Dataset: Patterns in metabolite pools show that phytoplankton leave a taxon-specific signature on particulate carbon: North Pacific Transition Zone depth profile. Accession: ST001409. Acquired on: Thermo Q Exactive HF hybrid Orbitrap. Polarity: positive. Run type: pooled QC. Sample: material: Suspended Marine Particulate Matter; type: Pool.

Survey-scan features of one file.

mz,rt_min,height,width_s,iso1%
273.148,16.77,1.0e5,90,-
319.880,16.77,8.4e4,55,-
257.153,16.77,8.4e4,82,-
357.099,16.77,7.1e4,178,-
213.094,16.77,5.0e4,8,-
439.829,16.77,4.2e4,50,-
317.924,16.77,4.0e4,52,-
373.093,16.77,3.9e4,140,-
587.908,16.77,3.3e4,57,-
122.097,16.77,3.1e4,430,-
161.063,16.77,2.7e4,10,-
284.870,16.78,9.2e4,58,-
297.898,16.78,8.8e4,73,-
360.906,16.78,6.6e4,52,-
160.097,16.78,4.9e4,290,-
423.183,16.78,3.8e4,51,-
420.784,16.78,3.7e4,40,-
593.925,16.78,3.2e4,66,-
315.959,16.78,2.6e4,70,-
199.930,16.78,2.5e4,44,-
150.066,16.78,2.5e4,131,-
191.093,16.78,2.5e4,13,-
473.976,16.80,8.2e4,66,-
341.861,16.80,6.4e4,55,-
389.036,16.80,5.2e4,71,-
218.975,16.82,1.2e5,82,-
489.941,16.82,2.7e4,31,-
398.802,16.82,2.6e4,25,-
141.102,16.86,2.6e4,32,-
163.075,16.88,5.2e4,667,-
264.884,16.88,3.8e4,65,-
278.862,16.89,4.9e4,63,-
467.959,16.89,4.7e4,60,-
236.985,16.89,2.6e4,87,-
158.913,16.92,4.0e4,86,-
306.852,16.99,3.9e4,51,-
178.098,16.99,3.0e4,163,-
281.983,17.00,5.6e4,60,-
369.991,17.03,6.5e4,48,-
99.045,17.05,2.8e4,32,-
260.983,17.06,3.8e4,43,-
277.110,17.06,3.0e4,20,-
114.103,17.06,2.6e4,24,-
239.001,17.08,3.0e4,66,-
123.965,17.10,3.3e4,56,-
376.008,17.11,5.3e4,55,-
180.894,17.11,4.8e4,70,-
340.904,17.11,2.6e4,54,-
171.066,17.13,4.0e4,20,-
179.074,17.13,3.9e4,20,-
198.896,17.14,2.9e4,51,-
340.827,17.16,4.2e4,41,-
238.889,17.17,1.1e5,47,-
339.870,17.17,3.4e4,101,-
326.844,17.17,2.6e4,34,-
444.867,17.19,5.2e4,22,-
305.894,17.19,2.6e4,69,-
304.861,17.24,7.2e4,142,-
272.970,17.25,1.0e5,345,-
207.018,17.25,8.5e4,95,-
391.973,17.25,4.1e4,48,-
204.913,17.27,1.3e5,106,-
442.869,17.27,5.2e4,22,-
398.994,17.27,2.6e4,21,-
456.885,17.27,2.5e4,19,-
270.885,17.28,4.5e4,126,-
186.953,17.32,9.4e4,290,-
235.081,17.33,6.8e4,334,-
209.013,17.38,3.5e4,73,-
214.984,17.39,4.9e4,89,-
169.095,17.39,4.5e4,18,-
210.930,17.39,3.4e4,89,-
148.116,17.39,2.6e4,22,-
164.971,17.41,4.2e4,79,-
208.934,17.42,7.3e4,288,-
191.077,17.42,6.0e4,18,-
141.984,17.42,3.7e4,103,-
259.891,17.52,3.3e4,15,-
184.889,17.53,4.3e4,13,-
162.907,17.55,2.9e4,13,-
193.002,17.61,7.9e4,99,-
539.160,17.61,4.1e4,13,-
517.178,17.64,7.1e4,11,-
194.997,17.64,3.1e4,94,-
213.094,17.66,4.3e4,13,-
222.950,17.66,3.1e4,97,-
335.978,17.69,2.9e4,200,-
200.968,17.71,5.2e4,104,-
180.982,17.71,4.0e4,107,-
181.014,17.72,4.5e4,91,-
216.979,17.74,2.6e4,73,-
178.986,17.77,9.3e4,118,-
181.997,17.85,2.8e4,59,-
249.961,17.85,2.5e4,64,-
105.043,17.86,9.3e4,278,-
84.045,17.96,3.1e4,43,-
341.104,17.98,6.4e4,72,-
234.134,17.98,2.5e4,298,-
172.153,18.02,2.5e4,107,-
127.098,18.07,2.8e4,46,-
